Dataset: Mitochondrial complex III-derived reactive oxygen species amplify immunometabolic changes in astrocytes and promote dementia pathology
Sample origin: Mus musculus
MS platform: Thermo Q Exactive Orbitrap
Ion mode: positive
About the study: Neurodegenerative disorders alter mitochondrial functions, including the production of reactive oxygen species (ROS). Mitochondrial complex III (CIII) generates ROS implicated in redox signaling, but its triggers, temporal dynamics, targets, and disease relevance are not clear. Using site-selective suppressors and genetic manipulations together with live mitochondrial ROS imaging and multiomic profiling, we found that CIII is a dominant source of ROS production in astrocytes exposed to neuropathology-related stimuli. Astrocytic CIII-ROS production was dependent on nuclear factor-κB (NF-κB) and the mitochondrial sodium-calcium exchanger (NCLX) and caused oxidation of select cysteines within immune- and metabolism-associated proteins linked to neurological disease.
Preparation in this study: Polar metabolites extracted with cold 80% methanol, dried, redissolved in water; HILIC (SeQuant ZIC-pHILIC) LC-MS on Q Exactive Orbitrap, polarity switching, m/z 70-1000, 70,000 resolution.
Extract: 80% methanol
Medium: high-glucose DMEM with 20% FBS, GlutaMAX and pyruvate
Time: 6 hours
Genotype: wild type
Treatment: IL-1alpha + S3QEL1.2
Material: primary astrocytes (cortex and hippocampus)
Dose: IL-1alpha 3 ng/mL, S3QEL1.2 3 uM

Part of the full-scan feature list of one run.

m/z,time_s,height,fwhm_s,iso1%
124.039,760,2.7e5,415,-
441.110,760,6.8e4,13,-
109.028,760,5.8e4,17,-
284.052,760,4.1e4,16,-
225.016,760,4.0e4,14,-
181.014,760,3.6e4,48,-
206.066,760,3.1e4,16,-
220.081,761,7.5e4,17,-
143.081,761,4.2e4,249,-
629.840,761,4.1e4,38,-
175.144,763,4.3e5,20,-
562.154,763,1.3e5,15,-
993.104,763,6.0e4,21,-
994.107,764,9.8e4,24,-
480.936,764,4.0e4,18,-
440.839,764,3.5e4,32,-
199.107,764,3.1e4,168,-
333.086,765,4.1e4,94,-
671.796,765,3.5e4,33,-
710.078,765,3.3e4,16,-
324.128,766,3.7e5,12,14
218.943,766,6.9e4,44,-
262.139,766,5.2e4,16,-
161.992,766,4.2e4,43,-
176.147,766,3.8e4,22,-
292.126,766,3.5e4,10,-
261.037,768,3.1e5,19,6
313.111,768,1.5e5,12,-
642.781,768,6.6e4,38,-
706.982,768,5.5e4,10,-
539.836,768,4.3e4,37,-
306.118,768,3.7e4,11,-
283.018,769,2.0e5,21,-
993.505,769,1.6e5,24,-
540.833,769,1.5e5,46,-
993.706,769,1.3e5,31,-
993.906,769,9.7e4,30,-
290.145,769,5.9e4,12,-
680.722,769,4.8e4,37,-
444.864,769,3.4e4,24,-
